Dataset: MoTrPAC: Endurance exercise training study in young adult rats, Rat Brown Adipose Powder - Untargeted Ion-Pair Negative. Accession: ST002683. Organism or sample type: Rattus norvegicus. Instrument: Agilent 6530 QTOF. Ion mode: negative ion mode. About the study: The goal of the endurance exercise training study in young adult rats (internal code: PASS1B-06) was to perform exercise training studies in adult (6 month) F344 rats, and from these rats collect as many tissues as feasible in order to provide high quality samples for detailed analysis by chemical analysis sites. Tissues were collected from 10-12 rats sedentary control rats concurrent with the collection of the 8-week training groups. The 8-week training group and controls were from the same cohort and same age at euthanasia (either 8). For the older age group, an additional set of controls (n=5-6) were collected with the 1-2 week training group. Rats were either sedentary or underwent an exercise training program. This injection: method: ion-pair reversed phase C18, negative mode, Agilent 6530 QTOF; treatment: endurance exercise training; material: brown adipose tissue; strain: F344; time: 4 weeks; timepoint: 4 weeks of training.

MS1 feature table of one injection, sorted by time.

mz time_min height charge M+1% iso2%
391.274 14.07 3.1e3 - - -
1147.014 14.07 2.9e3 - - -
1081.009 14.07 2.9e3 - - -
1143.016 14.07 2.9e3 - - -
1181.016 14.07 2.8e3 - - -
143.986 14.07 2.4e3 - - -
1133.010 14.08 2.8e3 - - -
990.241 14.08 2.7e3 - - -
1026.999 14.08 2.7e3 - - -
741.774 14.10 1.2e4 - - -
996.695 14.10 9.7e3 - - -
1179.014 14.10 3.3e3 - - -
1145.017 14.10 3.0e3 - - -
1137.006 14.10 3.0e3 - - -
1062.999 14.12 3.3e3 - - -
1051.010 14.12 3.2e3 - - -
1185.016 14.12 3.2e3 - - -
534.242 14.12 3.1e3 - - -
1090.999 14.12 2.9e3 - - -
1191.020 14.12 2.8e3 - - -
997.002 14.12 2.6e3 - - -
972.993 14.12 2.6e3 - - -
1021.005 14.12 2.5e3 1 79 -
911.722 14.13 1.1e4 - - -
1181.004 14.13 3.9e3 - - -
1178.999 14.13 3.9e3 - - -
512.264 14.13 3.6e3 - - -
1175.013 14.13 3.5e3 - - -
449.313 14.13 3.2e3 - - -
1010.991 14.13 3.1e3 - - -
978.989 14.13 2.9e3 - - -
1124.011 14.13 2.9e3 - - -
1048.996 14.13 2.9e3 - - -
986.988 14.13 2.7e3 - - -
415.334 14.13 2.5e3 - - -
1198.021 14.13 2.5e3 - - -
988.988 14.13 2.4e3 - - -
295.124 14.13 2.4e3 - - -
1166.647 14.15 7.1e3 - - -
263.121 14.15 6.8e3 - - -
980.986 14.15 4.2e3 - - -
1056.993 14.15 3.9e3 - - -
1139.001 14.15 3.8e3 - - -
1124.998 14.15 3.5e3 - - -
1111.002 14.15 3.5e3 - - -
1108.021 14.15 2.9e3 - - -
1018.996 14.15 2.6e3 - - -
918.986 14.15 2.6e3 - - -
987.004 14.15 2.3e3 - - -
1122.971 14.17 4.5e3 - - -
1164.998 14.17 3.6e3 - - -
1104.998 14.17 3.5e3 - - -
1064.993 14.17 3.5e3 - - -
1120.996 14.17 3.4e3 - - -
1086.997 14.17 3.4e3 - - -
1034.995 14.17 3.1e3 - - -
1032.994 14.17 3.1e3 - - -
1046.994 14.17 3.1e3 - - -
1004.992 14.17 3.0e3 - - -
1118.016 14.17 3.0e3 - - -
1149.001 14.17 2.9e3 - - -
946.215 14.17 2.6e3 1 51 -
1049.003 14.17 2.6e3 - - -
1012.986 14.17 2.5e3 - - -
826.748 14.18 1.2e4 - - -
1016.250 14.18 5.9e3 1 50 -
868.025 14.18 4.3e3 - - -
1140.996 14.18 3.9e3 - - -
1128.999 14.18 3.7e3 - - -
1094.996 14.18 3.7e3 - - -
1142.999 14.18 3.5e3 - - -
1153.003 14.18 3.4e3 - - -
1126.999 14.18 3.3e3 - - -
1189.008 14.18 3.3e3 - - -
1028.992 14.18 3.3e3 - - -
1054.995 14.18 3.2e3 - - -
1118.997 14.18 3.2e3 - - -
1014.990 14.18 3.1e3 - - -
1036.989 14.18 3.0e3 - - -
1076.996 14.18 2.9e3 - - -
1016.997 14.18 2.6e3 - - -
1081.668 14.20 8.4e3 - - -
1193.005 14.20 4.2e3 - - -
694.923 14.20 3.7e3 - - -
1078.995 14.20 3.6e3 - - -
1151.000 14.20 3.5e3 - - -
1162.019 14.20 3.4e3 - - -
1088.991 14.20 3.4e3 - - -
1132.998 14.20 3.3e3 - - -
954.003 14.20 3.1e3 - - -
1044.993 14.20 2.7e3 - - -
316.907 14.22 7.3e3 - - -
283.124 14.22 5.4e3 - - -
1037.989 14.22 5.0e3 - - -
484.256 14.22 4.1e3 - - -
553.275 14.22 3.8e3 1 55 -
1108.992 14.22 3.6e3 - - -
1072.994 14.22 3.6e3 - - -
1092.998 14.22 3.6e3 - - -
1187.003 14.22 3.5e3 - - -
